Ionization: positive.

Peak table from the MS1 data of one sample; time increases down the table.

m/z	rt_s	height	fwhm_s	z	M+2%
111.042	71	1.1e1	5	-	-
111.007	71	9.8e0	2	-	-
124.040	71	7.3e0	5	-	-
259.962	71	6.1e0	5	-	-
268.953	72	2.0e1	5	-	-
463.083	72	1.0e1	4	-	-
557.129	72	8.1e0	4	-	-
133.034	73	1.1e1	6	-	-
363.006	73	4.3e1	4	-	-
524.193	73	9.1e0	7	-	-
427.016	73	9.1e0	3	-	-
448.172	73	7.1e0	5	-	-
147.077	74	3.3e1	14	-	-
426.013	74	1.1e1	5	-	-
110.009	74	7.1e0	4	-	-
116.069	74	6.3e0	7	-	-
361.031	74	6.1e0	4	-	-
487.041	74	7.1e0	5	-	-
138.056	75	2.2e1	4	-	-
115.042	75	1.7e1	3	-	-
113.963	75	1.2e1	8	-	-
396.039	75	2.5e1	6	-	-
120.071	75	9.1e0	4	-	-
189.043	76	1.6e1	9	-	-
161.044	76	7.1e0	5	-	-
175.027	76	1.2e1	6	-	-
130.054	77	4.3e1	10	-	-
495.032	77	2.0e1	4	-	-
128.032	77	9.1e0	6	-	-
276.001	77	2.8e1	5	-	-
127.041	77	2.4e1	5	-	-
141.960	77	1.9e1	6	-	-
102.053	78	1.0e1	7	-	-
514.129	78	3.0e1	3	-	-
486.020	78	6.1e0	5	-	-
460.205	79	4.6e1	4	-	-
115.045	79	3.6e1	4	-	-
130.090	79	1.9e1	5	-	-
279.041	79	1.8e1	4	-	-
101.024	79	1.6e1	5	-	-
325.127	79	1.3e1	3	-	-
120.064	79	1.1e1	4	-	-
138.059	80	1.4e1	4	-	-
124.043	80	5.0e1	4	-	-
588.082	80	1.3e1	5	-	-
111.010	81	2.1e1	11	-	-
157.017	81	2.9e1	8	-	-
145.053	81	1.0e1	12	-	-
517.001	82	6.1e0	4	-	-
158.966	83	1.9e1	5	-	-
161.051	83	7.1e0	4	-	-
426.021	83	9.1e0	4	-	-
127.045	84	1.3e1	5	-	-
277.041	84	4.6e1	5	-	-
189.039	84	1.6e1	13	-	-
182.084	85	1.3e1	6	-	-
290.135	85	9.1e0	5	-	-
102.058	85	1.4e1	9	-	-
104.055	86	3.8e1	6	-	-
428.034	86	9.1e0	6	-	-
419.966	87	3.4e1	6	-	-
263.022	87	3.1e1	3	-	-
131.044	87	1.1e1	3	-	-
115.042	87	1.1e1	9	-	-
382.016	88	1.4e1	6	-	-
405.982	89	4.4e1	4	-	-
127.040	89	8.1e0	3	-	-
464.988	89	1.2e1	4	-	-
695.934	90	7.1e0	4	-	-
148.063	90	4.2e1	11	-	-
391.989	90	2.7e1	5	-	-
123.004	90	1.5e1	4	-	-
394.998	91	5.0e1	4	-	-
231.101	91	1.3e1	4	-	-
445.982	91	1.1e1	5	-	-
487.033	91	7.1e0	5	-	-
147.033	91	4.8e1	4	-	-
589.065	91	2.3e1	6	-	-
588.082	91	2.1e1	3	-	-
441.973	91	1.2e1	5	-	-
409.027	92	4.2e1	2	-	-
175.026	92	3.4e1	5	-	-
187.115	92	2.4e1	5	-	-
406.150	92	3.6e1	2	-	-
363.550	92	8.1e0	4	-	-
202.957	92	6.1e0	5	-	-
335.948	93	1.9e1	4	-	-
188.098	93	1.7e1	3	-	-
293.578	93	1.6e1	3	-	-
150.075	93	9.1e0	4	-	-
673.193	93	4.4e1	5	-	-
277.038	93	3.4e1	7	-	-
348.072	93	2.5e1	6	-	-
175.111	93	1.5e1	6	-	-
201.959	94	2.1e1	8	-	-
426.008	94	9.1e0	3	-	-
349.070	94	7.1e0	3	-	-
143.959	94	1.4e1	3	-	-
106.049	94	7.1e0	8	-	-
101.023	94	6.1e0	4	-	-
